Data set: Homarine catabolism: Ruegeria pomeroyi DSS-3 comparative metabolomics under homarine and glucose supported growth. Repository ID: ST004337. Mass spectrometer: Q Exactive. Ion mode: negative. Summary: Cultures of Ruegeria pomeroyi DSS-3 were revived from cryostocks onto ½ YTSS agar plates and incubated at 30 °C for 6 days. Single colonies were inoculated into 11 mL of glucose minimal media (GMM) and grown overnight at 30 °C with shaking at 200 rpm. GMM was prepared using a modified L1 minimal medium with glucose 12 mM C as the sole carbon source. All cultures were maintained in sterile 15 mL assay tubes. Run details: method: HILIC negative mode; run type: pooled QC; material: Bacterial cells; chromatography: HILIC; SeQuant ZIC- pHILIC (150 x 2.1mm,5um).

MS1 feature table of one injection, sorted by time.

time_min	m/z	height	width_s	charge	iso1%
9.17	160.841	2.9e5	1	-	-
9.17	162.838	2.6e5	1	-	-
9.17	66.008	2.3e5	1	-	-
9.17	78.918	1.8e5	1	-	-
9.17	82.040	9.8e4	3	-	-
9.17	111.019	6.5e4	2	-	-
9.17	84.019	6.5e4	1	-	-
9.18	131.035	3.6e5	1	-	-
9.18	157.051	2.9e5	1	-	-
9.18	91.029	2.8e5	1	-	-
9.18	132.867	2.8e5	24	-	-
9.18	148.051	2.7e5	1	-	-
9.18	147.067	2.7e5	1	-	-
9.18	80.916	2.7e5	1	-	-
9.18	130.040	2.6e5	1	-	-
9.18	134.035	2.5e5	1	-	-
9.18	120.056	2.4e5	1	-	-
9.18	96.959	2.2e5	1	-	-
9.18	163.062	2.0e5	1	-	-
9.18	122.035	1.9e5	1	-	-
9.18	159.067	1.8e5	1	-	-
9.18	175.062	1.7e5	1	-	-
9.18	105.045	1.6e5	1	-	-
9.18	136.050	1.5e5	1	-	-
9.18	90.008	1.5e5	1	-	-
9.18	186.078	1.4e5	1	-	-
9.18	92.024	1.4e5	3	-	-
9.18	172.062	1.3e5	2	-	-
9.18	150.066	1.3e5	1	-	-
9.18	173.082	1.2e5	2	-	-
9.18	198.078	1.1e5	1	-	-
9.18	146.071	1.0e5	1	-	-
9.18	119.024	1.0e5	2	-	-
9.18	200.093	1.0e5	2	-	-
9.18	144.056	9.8e4	1	-	-
9.18	179.057	9.5e4	2	-	-
9.18	162.066	9.3e4	1	-	-
9.18	96.921	9.0e4	2	-	-
9.18	133.040	8.9e4	2	-	-
9.18	189.077	8.6e4	1	-	-
9.18	155.865	7.8e4	1	-	-
9.18	177.077	7.8e4	1	-	-
9.18	225.089	7.6e4	2	-	-
9.18	216.088	7.6e4	1	-	-
9.18	95.024	7.6e4	1	-	-
9.18	202.073	7.5e4	1	-	-
9.18	161.046	7.4e4	1	-	-
9.18	180.859	7.3e4	47	-	-
9.18	93.008	7.1e4	1	-	-
9.18	108.055	6.9e4	1	-	-
9.18	156.996	6.9e4	1	-	-
9.18	187.062	6.7e4	2	-	-
9.18	149.046	6.6e4	2	-	-
9.18	123.055	6.5e4	4	-	-
9.18	201.077	6.4e4	1	-	-
9.18	160.051	6.3e4	1	-	-
9.18	183.067	6.1e4	2	-	-
9.18	121.040	6.0e4	1	-	-
9.18	138.066	5.9e4	1	-	-
9.18	178.858	5.9e4	10	-	-
9.18	177.859	5.5e4	21	-	-
9.18	174.860	5.5e4	4	-	-
9.19	116.003	6.5e4	3	-	-
9.22	96.921	8.6e4	3	-	-
9.24	112.984	2.7e5	1	-	-
9.24	95.979	3.0e5	15	-	-
9.28	61.017	1.4e5	3	-	-
9.30	130.956	1.9e5	16	-	-
9.30	88.003	1.5e5	10	-	-
9.30	61.017	7.6e4	3	-	-
9.31	96.921	9.3e4	5	-	-
9.31	112.984	3.0e5	8	-	-
9.32	87.971	1.4e5	30	-	-
9.33	130.995	7.4e4	11	-	-
9.33	116.003	7.7e4	10	-	-
9.33	88.003	1.5e5	2	-	-
9.34	89.968	1.0e5	28	-	-
9.34	118.000	6.0e4	18	-	-
9.36	96.921	9.2e4	2	-	-
9.36	65.013	7.8e4	6	-	-
9.36	131.035	6.7e4	3	-	-
9.36	118.040	6.1e4	3	-	-
9.37	120.056	7.1e4	6	-	-
9.37	130.040	6.8e4	3	-	-
9.37	148.051	6.7e4	4	-	-
9.38	61.017	8.7e4	5	-	-
9.39	96.921	9.6e4	3	-	-
9.41	140.975	1.5e5	28	-	-
9.41	246.057	2.7e5	79	-	-
9.41	142.972	1.4e5	26	-	-
9.43	125.945	5.7e4	12	-	-
9.43	83.024	3.1e5	4	-	-
9.43	96.921	1.0e5	9	-	-
9.44	131.035	7.4e4	2	-	-
9.44	107.043	6.7e4	3	-	-
9.44	364.889	5.7e4	22	-	-
9.46	116.003	7.9e4	24	-	-
9.47	197.051	6.3e4	15	-	-
9.47	277.086	7.1e4	12	-	-
9.48	154.946	9.5e4	12	-	-
9.48	287.911	6.8e4	32	-	-
9.48	123.948	5.8e4	25	-	-
9.48	83.024	2.4e5	1	-	-
9.49	195.054	1.8e5	13	-	-
9.50	88.003	1.9e5	14	-	-
9.50	83.024	3.6e5	4	-	-
9.50	160.080	3.1e5	16	1	11
9.50	95.979	2.8e5	5	-	-
9.50	99.924	1.4e5	41	-	-
9.50	196.064	7.5e4	75	-	-
9.50	198.954	5.8e4	27	-	-
9.50	195.975	7.9e4	17	-	-
9.50	62.984	6.3e4	44	-	-
9.51	184.007	1.3e5	71	-	-
9.51	108.901	8.2e4	63	-	-
9.51	110.898	5.6e4	56	-	-
9.51	68.994	6.3e4	36	-	-
9.52	134.864	1.9e5	76	-	-
9.52	136.862	7.3e4	72	-	-
9.52	87.007	6.6e4	45	-	-
9.52	112.984	3.3e5	7	-	-
9.52	117.018	1.3e5	58	-	-
9.53	109.039	1.2e5	5	-	-
9.53	131.035	5.7e4	1	-	-
9.53	132.867	2.2e5	5	-	-
9.54	128.034	1.7e5	28	-	-
9.55	74.939	1.0e5	34	-	-
9.55	61.017	8.5e4	6	-	-
9.57	112.998	1.3e5	53	-	-
9.57	131.035	7.4e4	3	-	-
9.57	96.921	9.8e4	6	-	-
9.58	112.984	3.0e5	4	-	-
9.60	61.017	1.3e5	1	-	-
9.60	331.919	1.1e5	59	-	-
9.61	118.000	5.7e4	8	-	-
9.61	61.001	7.4e4	10	-	-
9.61	131.035	5.9e4	1	-	-
9.62	329.922	1.0e5	61	-	-
9.62	88.003	1.7e5	5	-	-
9.62	258.921	1.5e5	59	-	-
9.63	83.024	2.9e5	3	-	-
9.65	332.916	1.7e5	61	-	-
9.66	61.017	1.1e5	1	-	-
9.66	121.051	6.3e4	11	-	-
9.66	131.035	5.7e4	2	-	-
9.70	313.908	6.8e4	31	-	-
9.70	61.017	9.2e4	3	-	-
9.70	112.984	2.6e5	19	-	-
9.70	246.117	9.3e4	12	-	-
9.71	88.003	1.8e5	5	-	-
9.71	130.995	7.8e4	26	-	-
9.71	96.921	9.3e4	5	-	-
9.71	131.035	7.9e4	2	-	-
9.72	72.942	2.3e5	3	-	-
9.73	312.908	2.6e5	39	-	-
9.73	149.044	2.5e5	13	-	-
9.73	207.029	6.2e4	10	-	-
9.73	109.039	1.3e5	10	-	-
9.75	61.017	9.6e4	2	-	-
9.75	107.043	5.6e4	7	-	-
9.76	130.956	2.7e5	24	-	-
9.76	88.003	1.8e5	13	-	-
9.77	83.024	2.9e5	2	-	-
9.77	72.942	2.1e5	5	-	-
9.77	336.898	8.4e4	35	-	-
9.77	101.023	7.4e4	6	-	-
9.78	81.045	2.3e5	16	-	-
9.78	130.995	8.4e4	5	-	-
9.78	131.035	7.4e4	4	-	-
9.79	96.921	8.2e4	5	-	-
9.80	212.928	8.3e4	40	-	-
9.80	108.901	5.9e4	4	-	-
9.80	211.931	1.2e5	40	-	-
9.81	81.045	2.7e5	2	-	-
9.81	132.953	1.2e5	36	-	-
9.81	128.998	1.1e5	30	-	-
9.81	225.026	6.7e4	12	-	-
9.81	132.867	2.3e5	12	-	-
9.81	61.017	1.7e5	3	-	-
9.81	155.865	7.5e4	11	-	-
9.81	223.029	6.6e4	10	-	-
9.82	130.956	2.6e5	6	-	-
9.82	116.070	1.9e5	6	1	8
9.82	209.934	2.9e5	42	-	-
9.82	153.868	1.1e5	15	-	-
9.83	109.039	1.6e5	6	-	-
9.84	61.017	2.1e5	2	-	-
9.84	201.000	1.5e5	9	-	-
9.85	61.017	1.2e5	6	-	-
9.86	94.924	3.0e5	3	-	-
9.86	93.013	5.7e4	8	-	-
9.87	277.093	1.6e5	7	-	-
9.87	217.029	1.4e5	7	-	-
9.88	213.879	6.0e4	6	-	-
9.88	61.017	1.1e5	3	-	-
9.88	199.004	6.3e4	11	-	-
9.89	160.841	3.1e5	1	-	-
9.89	80.916	3.0e5	1	-	-
9.89	78.918	3.0e5	1	-	-
9.89	162.838	3.0e5	1	-	-
9.89	145.051	2.5e5	1	-	-
9.89	171.831	1.8e5	12	-	-
9.89	163.062	1.7e5	1	-	-
9.89	148.051	1.6e5	1	-	-
9.89	131.035	1.6e5	1	-	-
9.89	133.051	1.6e5	1	-	-
9.89	171.067	1.5e5	1	-	-
9.89	136.051	1.5e5	1	-	-
9.89	157.051	1.4e5	1	-	-
9.89	175.060	1.3e5	14	-	-
9.89	134.035	1.2e5	2	-	-
9.89	118.040	1.2e5	3	-	-
9.89	130.040	1.2e5	1	-	-
9.89	159.067	1.1e5	1	-	-
9.89	122.035	1.1e5	1	-	-
9.89	147.067	1.1e5	2	-	-
9.89	96.959	1.0e5	4	-	-
9.89	179.056	1.0e5	1	-	-
9.89	108.019	9.9e4	1	-	-
9.89	72.992	9.7e4	1	-	-
9.89	173.082	8.6e4	1	-	-
9.89	99.019	8.5e4	3	-	-
9.89	84.019	7.6e4	2	-	-
9.89	162.066	7.1e4	2	-	-
9.89	111.019	6.6e4	2	-	-
9.89	189.077	6.5e4	3	-	-
9.89	172.062	6.4e4	2	-	-
9.89	90.009	6.1e4	2	-	-
9.89	202.072	6.1e4	1	-	-
9.89	125.034	5.8e4	2	-	-
9.89	187.061	5.7e4	5	-	-
9.89	177.077	5.6e4	1	-	-
9.89	146.071	5.5e4	1	-	-
9.89	83.024	3.2e5	8	-	-
9.90	99.924	7.3e4	4	-	-
9.90	169.833	3.4e5	14	-	-
9.91	167.836	2.8e5	13	-	-
9.91	98.948	1.8e5	13	-	-
9.91	168.835	6.0e4	8	-	-
9.91	288.909	2.1e5	7	-	-
9.91	170.832	1.1e5	6	-	-
9.91	172.830	5.9e4	9	-	-
9.92	102.055	6.3e4	11	-	-
9.92	364.889	8.3e4	5	1	27
9.94	214.081	6.5e4	2	-	-
9.94	98.948	1.9e5	2	-	-
9.96	134.035	7.7e4	4	-	-
9.97	98.948	2.4e5	2	-	-
9.97	61.017	9.1e4	2	-	-
9.97	121.051	1.2e5	6	-	-
9.97	107.043	8.3e4	6	-	-
9.98	131.035	1.1e5	6	-	-
9.98	66.008	6.3e4	5	-	-
9.98	186.078	6.0e4	4	-	-
9.98	214.081	8.3e4	3	-	-
9.99	61.017	1.7e5	3	-	-
9.99	118.926	7.0e4	7	-	-
10.01	117.927	2.6e5	9	-	-
10.03	61.016	1.0e5	1	-	-
10.06	141.000	5.8e4	21	-	-
10.06	61.017	2.0e5	1	-	-
10.06	99.925	9.4e4	70	-	-
10.07	117.927	2.6e5	3	-	-
10.07	129.018	1.5e5	16	-	-
10.07	115.075	9.7e4	31	-	-
10.07	101.059	7.6e4	15	-	-
10.07	91.021	7.1e4	17	-	-
10.08	131.035	8.7e4	8	-	-
10.08	214.081	7.7e4	4	-	-
10.09	122.035	5.6e4	4	-	-
10.10	115.002	1.8e5	1	-	-
10.10	68.013	1.3e5	7	-	-
10.10	65.997	7.9e4	8	-	-
10.10	66.008	7.2e4	3	-	-
10.11	117.927	2.7e5	8	-	-
10.11	61.017	1.3e5	2	-	-
10.12	91.021	6.5e4	12	-	-
10.13	91.029	2.9e5	7	-	-
10.13	145.051	2.2e5	8	-	-
10.13	110.035	1.0e5	12	-	-
10.13	95.024	7.9e4	14	-	-
10.13	61.017	1.0e5	3	-	-
10.14	96.968	3.1e5	5	-	-
10.16	95.975	9.6e4	38	-	-
10.17	129.018	1.3e5	5	-	-
10.17	118.040	9.0e4	8	-	-
10.17	118.926	8.0e4	53	-	-
10.20	98.948	2.0e5	6	-	-
10.20	61.016	6.4e4	4	-	-
10.23	100.945	8.1e4	72	-	-
10.23	117.927	2.6e5	3	-	-
10.25	61.017	7.6e4	1	-	-
10.26	91.029	2.6e5	6	-	-
10.26	122.035	9.0e4	1	-	-
10.27	107.035	1.8e5	2	-	-
10.28	61.017	1.5e5	3	-	-
10.28	214.081	7.1e4	3	-	-
10.30	75.007	3.4e5	3	-	-
10.31	118.050	1.0e5	12	-	-
10.31	61.017	1.6e5	1	-	-
10.32	122.035	7.4e4	5	-	-
10.32	115.002	3.1e5	18	-	-
10.33	98.948	2.0e5	5	-	-
10.33	114.933	1.3e5	35	-	-
10.34	61.017	1.1e5	2	-	-
10.34	71.013	6.2e4	21	-	-
10.36	117.927	2.5e5	7	-	-
10.36	189.087	6.6e4	9	-	-
10.37	194.939	2.0e5	55	-	-
10.37	61.017	1.9e5	1	-	-
10.38	128.034	5.6e4	11	-	-
10.39	91.029	2.6e5	30	-	-
10.39	98.948	2.0e5	1	-	-
10.39	95.024	7.1e4	13	-	-
10.41	115.002	2.4e5	3	-	-
10.41	214.081	8.6e4	3	-	-
10.42	92.024	1.7e5	13	-	-
10.42	110.035	1.0e5	16	-	-
10.42	66.008	9.2e4	1	-	-
10.42	122.035	8.1e4	8	-	-
10.42	108.019	6.4e4	6	-	-
10.42	138.066	6.3e4	9	-	-
10.42	98.948	1.9e5	6	-	-
10.43	136.891	1.8e5	1	-	-
10.43	214.080	8.7e4	35	-	-
10.46	61.016	1.2e5	2	-	-
10.46	83.024	3.5e5	2	1	4
10.47	61.001	9.8e4	17	-	-
10.48	61.017	2.1e5	2	-	-
10.48	61.017	2.0e5	2	-	-
10.48	112.984	1.6e5	106	-	-
10.49	117.927	2.7e5	9	-	-
10.50	174.954	1.9e5	75	-	-
10.51	146.965	1.0e5	45	-	-
10.52	233.924	7.1e4	57	-	-
10.52	122.035	5.9e4	2	-	-
10.53	142.050	8.1e4	3	-	-
10.55	310.902	2.5e5	57	-	-
10.55	98.948	1.9e5	5	-	-
10.56	131.035	9.4e4	2	-	-
10.56	311.902	6.4e4	43	-	-
10.56	109.039	3.6e5	10	-	-
10.56	122.035	8.5e4	2	-	-
10.56	121.028	8.2e4	42	-	-
10.58	237.061	5.6e4	12	-	-
10.58	313.931	2.1e5	76	-	-
10.58	292.891	1.9e5	57	-	-
10.58	61.017	1.8e5	1	-	-
10.59	155.946	1.1e5	62	-	-
10.60	214.080	9.1e4	12	-	-
10.60	173.957	2.9e5	75	-	-
10.61	115.075	1.1e5	22	-	-
10.61	87.044	8.0e4	87	-	-
10.61	75.007	3.5e5	1	-	-
10.61	102.055	6.7e4	52	-	-
10.62	370.869	5.5e4	53	-	-
10.63	61.017	1.1e5	1	-	-
10.64	98.948	1.8e5	3	-	-
10.64	120.056	1.4e5	3	-	-
10.64	105.045	1.4e5	11	-	-
10.64	118.040	1.3e5	3	-	-
10.64	134.035	1.3e5	1	-	-
10.64	130.040	1.3e5	2	-	-
10.64	131.035	1.2e5	3	-	-
10.64	107.043	9.8e4	3	-	-
10.64	157.051	9.7e4	3	-	-
10.64	150.066	9.7e4	3	-	-
10.64	122.035	7.9e4	1	-	-
10.64	90.009	6.6e4	3	-	-
10.65	195.050	5.9e4	8	-	-
10.66	191.055	1.3e5	8	-	-
10.67	61.017	1.7e5	1	-	-
10.67	145.051	1.9e5	4	-	-
10.67	65.013	1.8e5	2	-	-
10.67	92.024	1.5e5	5	-	-
10.67	136.051	1.3e5	8	-	-
10.67	163.062	1.0e5	4	-	-
10.67	159.067	1.0e5	1	-	-
10.67	66.008	1.0e5	1	-	-
10.67	133.051	9.1e4	10	-	-
10.67	65.997	8.2e4	2	-	-
10.67	95.024	8.1e4	8	-	-
10.67	156.943	7.6e4	60	-	-
10.67	107.024	7.4e4	5	-	-
10.67	111.019	5.6e4	1	-	-
10.67	100.984	9.4e4	83	-	-
10.68	98.948	1.9e5	6	-	-
10.68	91.021	8.3e4	54	-	-
10.70	117.927	2.5e5	18	-	-
10.70	98.060	1.5e5	8	-	-
10.70	288.120	1.4e5	10	-	-
10.70	101.060	8.0e4	54	-	-
10.71	214.081	7.5e4	11	-	-
10.71	107.036	1.7e5	1	-	-
10.72	61.016	1.2e5	2	-	-
10.73	61.001	6.8e4	2	-	-
10.74	173.045	9.2e4	9	-	-
10.75	122.035	9.2e4	5	-	-
10.75	61.016	1.7e5	1	-	-
10.76	61.017	2.0e5	2	-	-
